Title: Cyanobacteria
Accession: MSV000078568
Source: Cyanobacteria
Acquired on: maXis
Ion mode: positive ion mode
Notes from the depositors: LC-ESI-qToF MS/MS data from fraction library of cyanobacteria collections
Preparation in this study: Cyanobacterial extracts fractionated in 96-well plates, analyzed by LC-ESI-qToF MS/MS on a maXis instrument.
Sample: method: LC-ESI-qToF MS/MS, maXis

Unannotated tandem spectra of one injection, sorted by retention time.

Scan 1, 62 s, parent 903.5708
903.5608 / 100, 625.2661 / 22, 538.2540 / 19, 565.2440 / 16, 537.2521 / 15, 607.2497 / 13,
581.2812 / 10, 627.2682 / 9, 503.2472 / 8, 608.3057 / 8, 236.1442 / 7, 540.2736 / 7,
815.2239 / 7, 522.2572 / 6, 606.2415 / 6, 539.2585 / 6, 737.1616 / 6, 833.0496 / 6,
518.2269 / 6, 625.3633 / 6, 626.2667 / 6, 764.1299 / 6, 548.2388 / 6, 718.1411 / 6,
566.2574 / 5, 506.9129 / 5, 521.2423 / 5, 722.3126 / 5, 495.6707 / 5, 810.5993 / 5,
475.2115 / 5, 552.5157 / 5, 583.3034 / 5, 625.5325 / 5, 728.1100 / 5, 777.6847 / 5

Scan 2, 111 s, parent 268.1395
268.1381 / 100, 250.1263 / 29, 219.0596 / 10, 123.0346 / 10, 252.9732 / 9, 134.1033 / 9,
251.2049 / 8, 152.0537 / 8, 161.1230 / 8, 231.1745 / 8, 99.0245 / 8, 187.9539 / 8,
135.0782 / 7, 193.0881 / 7, 150.9563 / 7, 166.0664 / 7, 252.1178 / 7, 115.0577 / 7,
168.9901 / 7, 191.9476 / 6, 188.9456 / 6, 189.0359 / 6, 197.9777 / 6, 206.0933 / 6,
266.1187 / 5, 251.1315 / 5

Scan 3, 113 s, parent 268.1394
268.1372 / 100, 250.1290 / 24, 266.1280 / 11, 206.0977 / 7, 205.1716 / 7, 162.0567 / 6,
140.1178 / 6, 146.0116 / 6, 70.0231 / 6, 91.0558 / 6, 167.0811 / 6, 127.9663 / 6,
150.0993 / 6, 98.9750 / 5, 137.1349 / 5, 109.0145 / 5, 207.1895 / 5, 245.9074 / 5,
181.9643 / 5, 208.1155 / 5, 223.2037 / 5, 160.9438 / 5, 185.9648 / 5, 229.2144 / 5,
105.0704 / 4, 134.9829 / 4, 211.2076 / 4, 193.1324 / 4

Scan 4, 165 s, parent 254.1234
238.0893 / 100, 220.0778 / 26, 152.0562 / 18, 154.0711 / 15, 238.1277 / 15, 239.0901 / 13,
254.1210 / 12, 195.0645 / 11, 153.0592 / 10, 182.0620 / 9, 252.1304 / 8, 190.0667 / 7,
211.0654 / 7, 146.0160 / 7, 225.0318 / 6, 84.0384 / 6, 139.9243 / 6, 149.9940 / 6,
106.0650 / 6, 172.0825 / 6, 170.0781 / 6, 213.9696 / 6, 137.0227 / 6, 211.2099 / 6,
193.1264 / 5, 206.0603 / 5, 207.1714 / 5, 97.0145 / 5, 127.1118 / 5, 194.0621 / 5,
235.1353 / 5, 235.9478 / 5, 179.0387 / 5, 232.9280 / 5, 91.1201 / 5, 119.0733 / 5

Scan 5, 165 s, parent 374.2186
374.2139 / 100, 324.1762 / 6, 297.1127 / 5, 372.1323 / 5, 201.0666 / 5, 176.0631 / 5,
298.1255 / 5, 329.9560 / 5, 226.1706 / 5, 226.9585 / 5, 179.0990 / 5, 258.2032 / 5,
372.2636 / 5, 138.9701 / 5, 189.0655 / 5, 178.0697 / 4, 263.1613 / 4, 136.8735 / 4,
234.1231 / 4, 291.1158 / 4, 343.3570 / 4, 354.1799 / 4, 309.1358 / 4, 327.9418 / 4,
359.2242 / 4, 137.0389 / 4, 143.0895 / 4, 181.0912 / 4, 206.0984 / 4, 244.1216 / 4,
169.0673 / 4, 169.1073 / 4, 220.0776 / 4, 230.1085 / 4, 149.0910 / 4, 183.1189 / 4

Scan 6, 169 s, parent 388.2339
388.2306 / 100, 370.2222 / 6, 356.2024 / 5, 338.1931 / 4, 151.0390 / 3, 374.2180 / 3,
152.0527 / 3, 204.0820 / 3, 357.2063 / 3, 178.0676 / 3, 217.0877 / 2, 234.0959 / 2,
162.0334 / 2, 136.9750 / 2, 371.2186 / 2, 372.2266 / 2, 206.0985 / 2, 220.0754 / 2,
308.9764 / 2, 282.1298 / 2, 107.0841 / 2, 232.1067 / 2, 166.0673 / 2, 288.1379 / 2,
134.1099 / 1, 142.0748 / 1, 218.0950 / 1, 140.0519 / 1, 224.1505 / 1, 386.1565 / 1,
91.0529 / 1, 93.0720 / 1, 135.0796 / 1, 143.0872 / 1, 99.0322 / 1, 144.0888 / 1

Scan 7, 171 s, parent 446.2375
446.2333 / 100, 233.0828 / 21, 444.2150 / 20, 153.0707 / 17, 111.0433 / 16, 444.1809 / 15,
244.0905 / 13, 109.0527 / 12, 438.7227 / 12, 419.6995 / 12, 214.9196 / 12, 161.0797 / 12,
407.2235 / 12, 412.2029 / 12, 234.1277 / 11, 368.0403 / 11, 379.1263 / 11, 139.0382 / 11,
278.0630 / 11, 363.1087 / 11, 167.0677 / 11, 225.0825 / 11, 345.1111 / 11, 164.1199 / 11,
201.1118 / 11, 273.1204 / 11, 139.0045 / 10, 269.1943 / 10, 330.0826 / 10, 397.1973 / 10,
401.1378 / 10, 199.0764 / 10, 380.2199 / 10, 391.2148 / 10, 413.3510 / 10, 430.2310 / 10

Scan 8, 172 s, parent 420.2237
406.2410 / 100, 420.2188 / 47, 404.2246 / 43, 388.2325 / 20, 372.1990 / 18, 97.0117 / 16,
210.0940 / 16, 266.1197 / 15, 222.0923 / 14, 264.1031 / 12, 405.2268 / 10, 403.2119 / 10,
105.0691 / 9, 224.1088 / 9, 135.0808 / 9, 140.0498 / 9, 199.1101 / 9, 392.2213 / 9,
152.0524 / 9, 374.2202 / 9, 402.2181 / 9, 180.0853 / 8, 168.0496 / 8, 179.0832 / 8,
204.0849 / 8, 388.1940 / 8, 207.0722 / 8, 290.2066 / 8, 166.0689 / 7, 336.1670 / 7,
127.0243 / 7, 252.0997 / 7, 374.1734 / 7, 131.0834 / 7, 390.2105 / 7, 202.0669 / 7

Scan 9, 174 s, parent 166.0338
153.0236 / 100, 166.0340 / 97, 126.0032 / 55, 95.0855 / 43, 49.9715 / 42, 125.0298 / 38,
137.0298 / 38, 124.0281 / 38, 147.1390 / 35, 155.0725 / 33, 128.0156 / 31, 97.9920 / 30,
95.0680 / 28, 147.0835 / 28, 123.0014 / 27, 138.0386 / 27, 97.0109 / 26, 106.0610 / 26,
109.1037 / 26, 126.0238 / 26, 139.0407 / 26, 150.9487 / 26, 127.0128 / 24, 105.0590 / 24,
111.0267 / 23, 113.0003 / 23, 125.0872 / 23, 152.0124 / 21

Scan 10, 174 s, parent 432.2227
432.2180 / 100, 46.0206 / 11, 335.1864 / 9, 430.2400 / 8, 259.0871 / 6, 202.1181 / 5,
302.1670 / 5, 256.1068 / 5, 344.6606 / 5, 430.1993 / 5, 215.0074 / 5, 418.2277 / 5,
405.1422 / 5, 46.9174 / 4, 169.0391 / 4, 152.0609 / 4, 159.1182 / 4, 185.0618 / 4,
328.9487 / 4, 334.1380 / 4, 305.1287 / 4, 134.9642 / 4, 145.0965 / 4, 147.0835 / 4,
171.0660 / 4, 205.1199 / 4, 237.0836 / 4, 279.9483 / 4, 216.0271 / 4, 226.1740 / 4,
241.0717 / 4, 363.1054 / 4, 408.7154 / 4, 73.0698 / 4, 95.0797 / 4, 163.1426 / 4

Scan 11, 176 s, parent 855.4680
446.2346 / 100, 432.2175 / 87, 447.2366 / 31, 433.2233 / 28, 448.2281 / 14, 434.2209 / 8,
855.4557 / 7, 462.2285 / 4, 370.2305 / 4, 431.2448 / 4, 428.2173 / 4, 430.2573 / 3,
444.2116 / 3, 382.2333 / 3, 449.2368 / 3, 447.3173 / 3, 435.2147 / 3, 396.2553 / 3,
384.2433 / 3, 413.9749 / 3, 438.2357 / 3, 236.0979 / 3, 430.7281 / 2, 359.2399 / 2,
414.2072 / 2, 511.1327 / 2, 570.1445 / 2, 341.1962 / 2, 385.2418 / 2, 442.2111 / 2,
414.5015 / 2, 415.2555 / 2, 422.1459 / 2, 133.0979 / 2, 277.1515 / 2, 415.2056 / 2

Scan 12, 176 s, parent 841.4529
432.2186 / 100, 446.2319 / 41, 433.2205 / 24, 434.2188 / 13, 447.2389 / 10, 448.2316 / 6,
416.2344 / 6, 430.2542 / 5, 435.1623 / 5, 430.2097 / 4, 462.2115 / 4, 404.1974 / 4,
414.2000 / 4, 407.3044 / 4, 432.9688 / 4, 477.2278 / 3, 402.2174 / 3, 435.9746 / 3,
460.1982 / 3, 263.1334 / 3, 336.0720 / 3, 491.5927 / 3, 261.1574 / 3, 370.2403 / 3,
701.1479 / 3, 298.1776 / 3, 300.1052 / 3, 479.2147 / 3, 208.1381 / 3, 262.1136 / 3,
764.1833 / 3, 135.0821 / 3, 384.2522 / 3, 428.2204 / 3, 439.1971 / 3, 526.1802 / 3

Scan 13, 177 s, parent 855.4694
446.2345 / 100, 432.2185 / 81, 447.2372 / 33, 433.2197 / 26, 448.2294 / 9, 430.2025 / 6,
434.2184 / 6, 431.2584 / 4, 855.4621 / 4, 371.2338 / 3, 488.3052 / 3, 436.1761 / 3,
217.2721 / 3, 428.2199 / 3, 135.0428 / 2, 444.2122 / 2, 270.1523 / 2, 291.1707 / 2,
449.2379 / 2, 385.8996 / 2, 390.2097 / 2, 462.2278 / 2, 375.1344 / 2, 399.1160 / 2,
510.1254 / 2, 359.1343 / 2, 361.1663 / 2

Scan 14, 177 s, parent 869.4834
446.2337 / 100, 447.2371 / 38, 432.2178 / 17, 462.2253 / 12, 448.2335 / 11, 460.2110 / 11,
869.4837 / 9, 433.2240 / 6, 449.2275 / 3, 432.1741 / 3, 465.2286 / 3, 428.2182 / 3,
461.2149 / 3, 464.2133 / 3, 372.2336 / 3, 444.2166 / 3, 463.2385 / 2, 430.2429 / 2,
435.2057 / 2, 226.1201 / 2, 395.7593 / 2, 866.4927 / 2, 210.0894 / 2

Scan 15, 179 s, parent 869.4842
446.2345 / 100, 447.2366 / 34, 432.2191 / 25, 462.2263 / 21, 460.2104 / 11, 448.2326 / 10,
463.2291 / 8, 460.2445 / 8, 433.2162 / 5, 464.2266 / 5, 449.2355 / 4, 131.0873 / 4,
316.1390 / 4, 428.2195 / 4, 396.2606 / 3, 262.0922 / 3, 430.1990 / 3, 461.2152 / 3,
442.2362 / 3, 394.2470 / 3, 444.2156 / 3, 194.0654 / 3, 445.2227 / 3, 430.2484 / 3,
515.2130 / 3, 112.0250 / 3, 242.1081 / 3, 429.2327 / 3, 270.0444 / 3, 374.2291 / 3,
412.2020 / 3, 213.0886 / 3, 219.9027 / 3, 230.0607 / 3, 429.1632 / 3, 752.8538 / 3

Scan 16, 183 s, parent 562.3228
414.2595 / 100, 464.2461 / 70, 560.2962 / 68, 202.1149 / 63, 415.2647 / 60, 332.2221 / 56,
412.2394 / 44, 465.2492 / 44, 421.8303 / 34, 414.1806 / 30, 545.2584 / 29, 174.1222 / 28,
396.1189 / 28, 466.2384 / 28, 157.1009 / 27, 301.2434 / 27, 392.1717 / 27, 195.0643 / 27,
214.9837 / 27, 174.0907 / 25, 316.1454 / 25, 400.2411 / 25, 551.7372 / 25, 251.1335 / 25,
138.0682 / 24, 158.0953 / 24, 325.2371 / 24, 396.2567 / 24, 402.2653 / 24, 270.0896 / 24,
464.1755 / 24, 498.2553 / 24, 194.0040 / 23, 317.1973 / 23, 398.2608 / 23, 428.2181 / 23

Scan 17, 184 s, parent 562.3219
562.3159 / 100, 464.2424 / 34, 560.3006 / 30, 414.2630 / 26, 258.1479 / 13, 466.2176 / 13,
208.0775 / 10, 204.0977 / 10, 415.2673 / 10, 181.0860 / 9, 412.2447 / 9, 188.1472 / 9,
202.1252 / 9, 313.0674 / 9, 319.1713 / 9, 360.1378 / 9, 259.1316 / 8, 518.1663 / 8,
250.1550 / 8, 407.7096 / 8, 143.0872 / 8, 250.0121 / 8, 372.2182 / 8, 397.2568 / 8,
227.1715 / 8, 318.1020 / 8, 332.2317 / 8, 360.1906 / 8, 431.1852 / 8, 449.2166 / 8,
275.1527 / 8, 465.6658 / 8, 129.0714 / 7, 178.0440 / 7, 189.1094 / 7, 330.1984 / 7

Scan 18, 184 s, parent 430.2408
430.2345 / 100, 428.2271 / 27, 209.0798 / 24, 393.2505 / 23, 359.1674 / 20, 427.2377 / 20,
166.0720 / 17, 409.2417 / 17, 341.1700 / 16, 394.2321 / 16, 279.1440 / 16, 143.0839 / 15,
391.2044 / 14, 391.2450 / 13, 340.1709 / 12, 124.0297 / 12, 428.1802 / 12, 309.1394 / 12,
361.2301 / 12, 203.1519 / 11, 229.0773 / 11, 161.0910 / 11, 280.0937 / 11, 258.1138 / 11,
383.2568 / 11, 423.1969 / 11, 161.1119 / 11, 175.0742 / 11, 397.7120 / 11, 413.2809 / 11,
146.1002 / 10, 185.1319 / 10, 191.0878 / 10, 349.0784 / 10, 150.0549 / 10, 182.0819 / 10

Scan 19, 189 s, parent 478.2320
478.2253 / 100, 476.2461 / 76, 348.1227 / 22, 390.2503 / 20, 476.2980 / 18, 286.1389 / 15,
448.2524 / 13, 278.0771 / 13, 359.2154 / 11, 402.0677 / 11, 208.0061 / 11, 475.1847 / 10,
323.2381 / 10, 177.1002 / 9, 138.0124 / 9, 416.2174 / 9, 358.1469 / 8, 154.0751 / 8,
211.1437 / 8, 282.1238 / 8, 448.7431 / 8, 244.1003 / 8, 251.0458 / 8, 370.1975 / 8,
391.2509 / 8, 460.2667 / 8, 354.0046 / 8, 357.2023 / 8, 430.7273 / 8, 191.0304 / 8,
248.0496 / 8, 346.1180 / 8, 360.2317 / 8, 373.2639 / 8, 388.2373 / 8, 153.0695 / 8

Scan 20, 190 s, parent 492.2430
492.2409 / 100, 372.2373 / 42, 202.1205 / 18, 394.2227 / 16, 373.2410 / 13, 490.2257 / 8,
303.1901 / 7, 272.1650 / 7, 145.1040 / 7, 258.1414 / 7, 302.1755 / 6, 310.1490 / 6,
395.2177 / 6, 490.2725 / 6, 365.1223 / 6, 472.2766 / 6, 435.1714 / 5, 417.2337 / 5,
389.8316 / 5, 428.2903 / 5, 478.2492 / 5, 148.0751 / 5, 471.2629 / 5, 155.0602 / 5,
373.2832 / 5, 178.0738 / 4, 288.1093 / 4, 311.1576 / 4, 325.2024 / 4, 489.3009 / 4,
196.0392 / 4, 316.2139 / 4, 457.2749 / 4, 363.1045 / 4, 366.2035 / 4, 396.2234 / 4

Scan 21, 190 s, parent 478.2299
476.2464 / 100, 478.2283 / 73, 476.2920 / 12, 390.2498 / 12, 446.1897 / 12, 286.1452 / 11,
435.2752 / 11, 280.0954 / 11, 464.2206 / 11, 330.1235 / 11, 311.1803 / 10, 376.2246 / 10,
149.0575 / 10, 448.2543 / 9, 337.1942 / 9, 347.1170 / 9, 174.0922 / 9, 279.1103 / 9,
373.2217 / 9, 180.0819 / 8, 217.1082 / 8, 338.6686 / 8, 352.6509 / 8, 291.1746 / 8,
289.1775 / 8, 154.0679 / 8, 363.2198 / 8, 360.2457 / 7, 392.2362 / 7, 460.2058 / 7,
380.2133 / 7, 323.2136 / 7, 169.0562 / 7, 293.1651 / 7, 379.1353 / 7, 178.0419 / 7

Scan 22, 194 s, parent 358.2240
358.2191 / 100, 274.1600 / 7, 279.1143 / 6, 143.0846 / 6, 244.1678 / 6, 356.2089 / 6,
282.1127 / 5, 326.1892 / 5, 211.1506 / 5, 187.1327 / 5, 194.1174 / 5, 204.9882 / 5,
316.1273 / 4, 316.9134 / 4, 289.0680 / 4, 169.1050 / 4, 259.2208 / 4, 199.0648 / 4,
52.9724 / 4, 214.0302 / 4, 278.2139 / 4, 286.1552 / 4, 174.0616 / 4, 281.1308 / 4,
93.0718 / 4, 224.0830 / 4, 238.1535 / 4, 92.0685 / 4, 282.1462 / 4, 317.6827 / 4,
129.0712 / 3, 154.0656 / 3, 242.0887 / 3, 159.1173 / 3, 233.1318 / 3, 294.1113 / 3

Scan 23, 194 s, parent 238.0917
238.0895 / 100, 162.9729 / 47, 178.0681 / 42, 220.0783 / 40, 149.0265 / 19, 163.0429 / 15,
221.0811 / 14, 163.0734 / 12, 130.0680 / 10, 143.0489 / 10, 152.0500 / 9, 179.0683 / 9,
236.1736 / 9, 182.0708 / 9, 99.0300 / 8, 120.0850 / 8, 132.9918 / 8, 178.0277 / 8,
130.0203 / 8, 145.1033 / 8, 97.0104 / 7, 152.1414 / 7, 197.0734 / 7, 113.0232 / 7,
199.0003 / 7, 112.0752 / 7, 136.0176 / 7, 156.0746 / 7, 122.9943 / 7, 166.0836 / 7,
148.0186 / 7, 180.0710 / 7, 142.1291 / 6, 159.0525 / 6, 192.0837 / 6, 109.0992 / 6

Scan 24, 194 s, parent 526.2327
408.2142 / 100, 295.1908 / 65, 524.2128 / 60, 523.2153 / 55, 432.2223 / 46, 414.2534 / 45,
183.1170 / 42, 415.2561 / 42, 261.1438 / 41, 182.0869 / 39, 264.0690 / 39, 259.1728 / 37,
132.0891 / 37, 224.1349 / 37, 145.0570 / 36, 180.1024 / 36, 228.1801 / 36, 272.1111 / 35,
180.0516 / 34, 195.1034 / 34, 225.1657 / 34, 365.9081 / 34, 491.8207 / 34, 296.1490 / 33,
324.2217 / 33, 459.1556 / 33, 470.2242 / 33, 91.0534 / 33, 167.0443 / 33, 171.1175 / 33,
308.2017 / 33, 343.2495 / 33, 465.1903 / 33, 184.1231 / 32, 251.1206 / 32, 347.6662 / 32

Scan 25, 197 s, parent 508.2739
508.2702 / 100, 280.1416 / 19, 506.2595 / 16, 506.2905 / 15, 235.1316 / 13, 258.2003 / 13,
373.2346 / 12, 245.1524 / 11, 374.2098 / 11, 382.2358 / 11, 413.2747 / 11, 390.2461 / 10,
506.2080 / 10, 347.2408 / 10, 372.2473 / 10, 272.1580 / 10, 426.1957 / 10, 342.2448 / 9,
488.3383 / 9, 117.0666 / 9, 490.3051 / 9, 404.2197 / 8, 165.1289 / 8, 317.2228 / 8,
412.1426 / 8, 442.2582 / 8, 489.2965 / 8, 316.6771 / 8, 145.0390 / 8, 157.0339 / 8,
257.1271 / 8, 115.0554 / 8, 169.0055 / 8, 212.9956 / 8, 261.1395 / 8, 340.2154 / 8

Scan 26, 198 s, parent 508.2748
508.2701 / 100, 202.1200 / 36, 488.3161 / 27, 378.1316 / 25, 390.2461 / 24, 272.1619 / 19,
506.3275 / 16, 372.2348 / 16, 166.0654 / 14, 506.2576 / 13, 489.3190 / 12, 203.1261 / 11,
460.2069 / 11, 289.1888 / 10, 505.3090 / 10, 375.2174 / 10, 206.0989 / 10, 506.2125 / 10,
357.6688 / 10, 178.0735 / 9, 424.1932 / 9, 109.0642 / 9, 224.1136 / 9, 243.9387 / 9,
274.1481 / 9, 425.2285 / 9, 168.0625 / 9, 500.2532 / 9, 197.9860 / 9, 198.0952 / 9,
205.0972 / 9, 210.1010 / 9, 240.9915 / 9, 417.8187 / 9, 175.9552 / 8, 180.0817 / 8

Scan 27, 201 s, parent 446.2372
446.2341 / 100, 444.2195 / 60, 444.2529 / 39, 426.2104 / 6, 390.2513 / 5, 218.0621 / 5,
405.2102 / 4, 406.2404 / 4, 188.0382 / 4, 429.2000 / 4, 364.1109 / 4, 439.4404 / 4,
225.1245 / 4, 155.0821 / 4, 427.2088 / 4, 235.0775 / 3, 239.0888 / 3, 321.1694 / 3,
93.0721 / 3, 388.2409 / 3, 395.1575 / 3, 303.1502 / 3, 312.7121 / 3, 349.2012 / 3,
376.0405 / 3, 187.0869 / 3, 428.2205 / 3, 97.0674 / 3, 374.1903 / 3, 429.5134 / 3,
91.0613 / 3, 198.1930 / 3, 207.1658 / 3, 208.1265 / 3, 321.1132 / 3, 334.1997 / 3

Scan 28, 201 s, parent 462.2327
462.2296 / 100, 460.2112 / 58, 250.0847 / 21, 232.0814 / 14, 460.7190 / 14, 224.2206 / 12,
414.2132 / 12, 183.0771 / 12, 405.4746 / 11, 175.0612 / 11, 334.0993 / 11, 345.0891 / 11,
286.0920 / 11, 152.0535 / 11, 268.0969 / 10, 331.1613 / 10, 375.0917 / 10, 243.0905 / 10,
316.1936 / 10, 177.0232 / 10, 370.2319 / 10, 396.2569 / 10, 288.1728 / 9, 342.1488 / 9,
410.1407 / 9, 153.0515 / 9, 225.1036 / 9, 233.0324 / 9, 280.1041 / 9, 333.1291 / 9,
368.2125 / 9, 415.2025 / 9, 442.2610 / 9, 126.0371 / 9, 157.1061 / 9, 161.1051 / 9

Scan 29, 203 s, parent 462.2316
462.2295 / 100, 460.2091 / 60, 430.1999 / 24, 261.0903 / 18, 398.2303 / 16, 445.2177 / 16,
93.0723 / 13, 215.0545 / 12, 87.8801 / 11, 323.0632 / 11, 456.7260 / 11, 237.0656 / 11,
288.1174 / 11, 441.2121 / 11, 96.0858 / 10, 158.0683 / 10, 167.0065 / 10, 168.0482 / 10,
372.2427 / 10, 242.9825 / 10, 459.7337 / 10, 258.0986 / 10, 291.1204 / 10, 433.2014 / 10,
157.0166 / 10, 167.0836 / 10, 185.1000 / 10, 211.0659 / 10, 365.1492 / 10, 412.3291 / 10,
380.1810 / 10, 321.0667 / 9, 402.2119 / 9, 442.2161 / 9, 78.0922 / 9, 154.0679 / 9

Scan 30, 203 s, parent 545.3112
545.3088 / 100, 527.2929 / 70, 528.2992 / 53, 466.2244 / 35, 396.2482 / 34, 471.6992 / 27,
446.2312 / 26, 317.1417 / 23, 284.1643 / 22, 366.2467 / 22, 268.1349 / 20, 397.2599 / 20,
254.1161 / 19, 542.2874 / 19, 140.0754 / 17, 356.1502 / 17, 219.1393 / 16, 240.1645 / 16,
485.2467 / 16, 259.1548 / 16, 300.1628 / 16, 160.0789 / 15, 310.9521 / 15, 181.0928 / 15,
433.1310 / 15, 166.0685 / 14, 174.0913 / 14, 233.0987 / 14, 305.1674 / 14, 232.0485 / 14,
263.0912 / 14, 150.1066 / 14, 174.0545 / 14, 189.1264 / 14, 315.8529 / 14, 352.2372 / 14

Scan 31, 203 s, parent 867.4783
446.2348 / 100, 444.2161 / 31, 447.2376 / 22, 445.2260 / 11, 448.2377 / 8, 416.2238 / 8,
430.2013 / 5, 426.2059 / 4, 462.2267 / 4, 401.2466 / 4, 406.2373 / 4, 478.2330 / 4,
865.4616 / 4, 388.2251 / 3, 417.2336 / 3, 415.2294 / 3, 200.1089 / 3, 474.2427 / 3,
224.0691 / 3, 864.4759 / 3, 431.2125 / 3, 427.2100 / 3, 414.2039 / 3, 462.2849 / 3,
867.4883 / 3, 280.1419 / 3, 261.1105 / 2, 344.2807 / 2, 400.2492 / 2, 438.2351 / 2,
393.2557 / 2, 406.1948 / 2, 103.0514 / 2, 295.1443 / 2, 353.1086 / 2, 389.1599 / 2

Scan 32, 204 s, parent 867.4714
444.2170 / 100, 446.2344 / 60, 430.2033 / 41, 460.2480 / 39, 445.2235 / 22, 447.2327 / 18,
461.2557 / 18, 448.2453 / 18, 431.2376 / 16, 463.2364 / 14, 416.2236 / 13, 863.4805 / 11,
462.2146 / 11, 354.1885 / 10, 406.2269 / 10, 452.1632 / 10, 163.1199 / 10, 353.1054 / 9,
863.3564 / 9, 458.1993 / 9, 449.2595 / 9, 422.2346 / 8, 476.2470 / 8, 828.4599 / 8,
141.0712 / 8, 145.0680 / 8, 257.1434 / 8, 289.1979 / 8, 414.2443 / 8, 823.6151 / 8,
417.2403 / 8, 865.4472 / 8, 204.9806 / 7, 432.2083 / 7, 476.2340 / 7, 392.2422 / 7

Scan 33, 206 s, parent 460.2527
460.2490 / 100, 458.1955 / 42, 430.2365 / 10, 458.2540 / 9, 405.2224 / 8, 173.0998 / 8,
224.1314 / 7, 199.0571 / 7, 207.0895 / 7, 382.7120 / 7, 446.2151 / 7, 420.2012 / 7,
232.0785 / 7, 382.2255 / 7, 162.0397 / 7, 172.0749 / 7, 348.1611 / 7, 378.1752 / 7,
384.1993 / 7, 185.0455 / 6, 324.1618 / 6, 156.0304 / 6, 282.1270 / 6, 432.0003 / 6,
148.1232 / 6, 193.0741 / 6, 347.1999 / 6, 227.1718 / 6, 411.1815 / 6, 437.1782 / 6,
449.7216 / 6, 186.1003 / 6, 241.1026 / 6, 331.1196 / 6, 394.2444 / 6, 423.2160 / 6

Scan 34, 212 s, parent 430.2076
430.2048 / 100, 428.2209 / 25, 410.2106 / 18, 411.2107 / 15, 388.2243 / 12, 427.2214 / 11,
168.0494 / 11, 153.0605 / 10, 397.2100 / 10, 404.2222 / 9, 412.2214 / 9, 369.2235 / 9,
339.1516 / 8, 370.0789 / 8, 344.1585 / 8, 354.1995 / 8, 369.6771 / 8, 409.6940 / 8,
298.1194 / 8, 196.1309 / 7, 413.2183 / 7, 422.2444 / 7, 164.0821 / 7, 291.1403 / 7,
230.0819 / 7, 421.2430 / 7, 100.0769 / 7, 408.2451 / 7, 240.0949 / 7, 365.7005 / 7,
372.1921 / 7, 398.3016 / 7, 155.0476 / 6, 196.0668 / 6, 204.1066 / 6, 141.0632 / 6

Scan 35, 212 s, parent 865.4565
444.2181 / 100, 445.2217 / 30, 460.2457 / 10, 446.2292 / 7, 430.1981 / 7, 862.4749 / 4,
461.2577 / 4, 431.2062 / 3, 185.0619 / 3, 464.2480 / 3, 422.2334 / 2, 442.2143 / 2,
129.0943 / 2, 827.4645 / 2, 443.9604 / 2, 863.4736 / 2, 428.2236 / 2, 447.2258 / 2,
863.4296 / 2, 169.0521 / 2, 844.4321 / 2, 220.0829 / 2, 307.1682 / 2, 390.2455 / 2

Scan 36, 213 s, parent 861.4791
444.2192 / 100, 445.2219 / 19, 460.2473 / 14, 372.2369 / 9, 438.2431 / 7, 446.2185 / 6,
191.0992 / 6, 355.1928 / 5, 430.2012 / 5, 375.2154 / 5, 412.2682 / 5, 436.2151 / 5,
131.0860 / 5, 453.1598 / 5, 173.1340 / 4, 404.2257 / 4, 846.4272 / 4, 274.1416 / 4,
374.2678 / 4, 322.1514 / 4, 458.2716 / 4, 465.2589 / 4, 212.0557 / 4, 147.1222 / 4,
189.0934 / 4, 130.0753 / 4, 212.1456 / 4, 184.0345 / 4, 344.2213 / 4, 391.2439 / 4,
508.2619 / 4, 183.1204 / 3, 242.1082 / 3, 288.1765 / 3, 456.2408 / 3, 174.1016 / 3

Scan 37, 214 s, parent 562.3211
480.2391 / 100, 562.3157 / 75, 481.2425 / 37, 560.2947 / 30, 202.1223 / 22, 462.2285 / 19,
482.2383 / 18, 299.1935 / 15, 445.2205 / 15, 380.2551 / 14, 317.2071 / 13, 233.1284 / 13,
282.1892 / 11, 463.2266 / 10, 480.3367 / 10, 366.2430 / 10, 396.2474 / 10, 267.0402 / 9,
281.1847 / 9, 335.1715 / 9, 288.9298 / 9, 338.1696 / 9, 346.1915 / 9, 166.0711 / 9,
131.0825 / 8, 415.2403 / 8, 195.0811 / 8, 203.1094 / 8, 504.2084 / 8, 559.2296 / 8,
123.0829 / 8, 316.0395 / 8, 424.2498 / 8, 207.0339 / 7, 453.8666 / 7, 188.1050 / 7

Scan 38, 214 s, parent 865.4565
444.2170 / 100, 445.2220 / 30, 446.2192 / 10, 460.2466 / 9, 461.2492 / 6, 460.2036 / 6,
430.2006 / 4, 863.4644 / 4, 170.1040 / 4, 442.2136 / 3, 447.2173 / 3, 430.2287 / 3,
462.2560 / 3, 414.2145 / 3, 361.0901 / 3, 173.1257 / 3, 360.2435 / 3, 461.2125 / 3,
861.4760 / 3, 243.1741 / 3, 429.2323 / 3, 136.0877 / 2, 166.0814 / 2, 442.1561 / 2,
121.0993 / 2, 148.8506 / 2, 599.0374 / 2, 190.0383 / 2, 367.4068 / 2, 151.0415 / 2,
593.2645 / 2, 848.4700 / 2, 181.0976 / 2, 195.1034 / 2, 288.1725 / 2, 404.7693 / 2

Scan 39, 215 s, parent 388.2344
388.2307 / 100, 372.2372 / 17, 373.2403 / 6, 105.0692 / 5, 356.2040 / 5, 340.2090 / 4,
144.0914 / 3, 119.0879 / 3, 97.0087 / 3, 272.1086 / 3, 171.1141 / 3, 152.0502 / 3,
157.0962 / 3, 170.1042 / 3, 166.0710 / 3, 358.2164 / 3, 386.2298 / 2, 117.0670 / 2,
259.1479 / 2, 374.2153 / 2, 177.1742 / 2, 230.8854 / 2, 291.1739 / 2, 357.6648 / 2,
277.1581 / 2, 356.8485 / 2, 125.0410 / 2, 137.0367 / 2, 306.2073 / 2, 136.0832 / 2,
211.1754 / 2, 233.1084 / 2, 258.1332 / 2, 194.1124 / 2, 195.0647 / 2, 208.1197 / 2

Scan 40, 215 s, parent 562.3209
480.2386 / 100, 562.3160 / 73, 481.2401 / 21, 299.1982 / 17, 560.3006 / 16, 122.0545 / 15,
285.1889 / 14, 396.2463 / 13, 444.2141 / 10, 317.2092 / 10, 482.2339 / 10, 381.2610 / 10,
188.1037 / 8, 281.1828 / 8, 543.2888 / 8, 202.1183 / 8, 462.2224 / 8, 370.9060 / 7,
135.8627 / 7, 220.0797 / 7, 327.2363 / 7, 495.2487 / 7, 453.2229 / 7, 560.4157 / 7,
545.2930 / 7, 560.3538 / 7, 257.1908 / 7, 168.0572 / 6, 262.0909 / 6, 354.6862 / 6,
482.2954 / 6, 318.2007 / 6, 120.0723 / 6, 275.1736 / 6, 279.0333 / 6, 273.1635 / 6
